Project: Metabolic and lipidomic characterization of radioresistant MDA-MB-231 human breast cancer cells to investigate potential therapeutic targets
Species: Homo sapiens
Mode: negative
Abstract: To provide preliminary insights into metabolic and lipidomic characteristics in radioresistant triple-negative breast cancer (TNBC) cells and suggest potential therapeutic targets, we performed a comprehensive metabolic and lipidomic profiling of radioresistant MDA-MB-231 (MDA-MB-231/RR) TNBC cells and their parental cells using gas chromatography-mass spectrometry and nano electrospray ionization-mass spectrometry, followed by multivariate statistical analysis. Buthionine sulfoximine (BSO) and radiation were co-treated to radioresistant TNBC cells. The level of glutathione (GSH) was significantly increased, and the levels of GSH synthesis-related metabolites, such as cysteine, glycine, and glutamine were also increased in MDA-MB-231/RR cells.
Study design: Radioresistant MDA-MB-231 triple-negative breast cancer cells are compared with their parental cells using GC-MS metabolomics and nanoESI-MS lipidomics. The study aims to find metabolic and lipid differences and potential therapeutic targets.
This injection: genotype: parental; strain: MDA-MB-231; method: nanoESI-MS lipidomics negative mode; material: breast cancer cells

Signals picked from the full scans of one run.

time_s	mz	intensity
53	634.2	2.6e3
54	558.3	5.9e3
54	758.0	4.2e3
54	775.8	3.3e3
54	887.1	3.1e3
54	750.6	3.0e3
54	745.6	2.4e3
54	1089.4	2.3e3
54	587.6	6.3e3
54	616.1	5.9e3
54	588.0	5.4e3
54	1067.0	3.4e3
54	889.6	3.2e3
54	1038.6	2.7e3
54	579.4	2.4e3
54	576.1	3.5e3
54	812.5	2.9e3
54	861.6	4.9e3
54	592.9	3.7e3
54	834.5	3.4e3
54	857.6	2.4e3
54	789.4	5.9e3
54	835.7	5.7e3
54	746.6	3.2e3
54	511.1	6.4e3
54	537.9	5.1e3
54	831.6	2.8e3
54	837.6	2.3e3
54	608.4	6.3e3
54	609.7	5.1e3
54	807.1	4.4e3
54	809.7	3.8e3
54	581.9	3.8e3
54	1066.6	3.0e3
54	1087.0	2.4e3
54	641.0	2.3e3
54	561.7	6.5e3
54	610.9	6.4e3
54	609.3	6.1e3
54	608.3	5.8e3
54	577.8	4.4e3
54	508.6	4.1e3
54	510.0	3.5e3
54	775.6	3.4e3
54	719.4	2.9e3
54	1086.4	2.8e3
54	631.4	2.4e3
55	748.6	5.3e3
55	550.1	4.8e3
55	757.8	3.6e3
55	592.5	3.2e3
55	591.5	2.6e3
55	766.5	2.5e3
55	722.6	2.5e3
55	507.4	2.3e3
55	808.2	5.9e3
55	552.2	3.5e3
55	819.5	3.0e3
55	833.0	2.6e3
55	648.2	2.3e3
55	835.6	5.9e3
55	612.4	5.4e3
55	583.4	5.1e3
55	589.2	4.1e3
55	578.5	4.0e3
55	790.3	3.7e3
55	804.4	3.0e3
55	595.5	4.6e3
55	1042.6	2.6e3
55	1015.6	2.3e3
55	1040.6	3.0e3
55	746.8	2.5e3
55	636.9	2.3e3
55	807.6	5.7e3
55	805.8	2.9e3
55	569.2	2.7e3
55	1038.3	2.6e3
55	642.1	2.5e3
55	620.2	2.5e3
55	596.2	6.3e3
55	886.6	6.0e3
55	833.6	4.0e3
55	593.3	3.4e3
55	580.3	3.1e3
55	615.1	2.9e3
55	719.6	2.8e3
55	549.0	2.7e3
55	620.2	2.3e3
55	1035.1	2.3e3
55	587.8	5.6e3
55	510.7	4.9e3
55	588.9	4.4e3
55	618.0	3.4e3
55	617.1	3.1e3
55	639.7	2.9e3
56	721.5	2.6e3
56	816.4	2.3e3
56	558.4	5.8e3
56	888.7	4.4e3
56	762.4	3.2e3
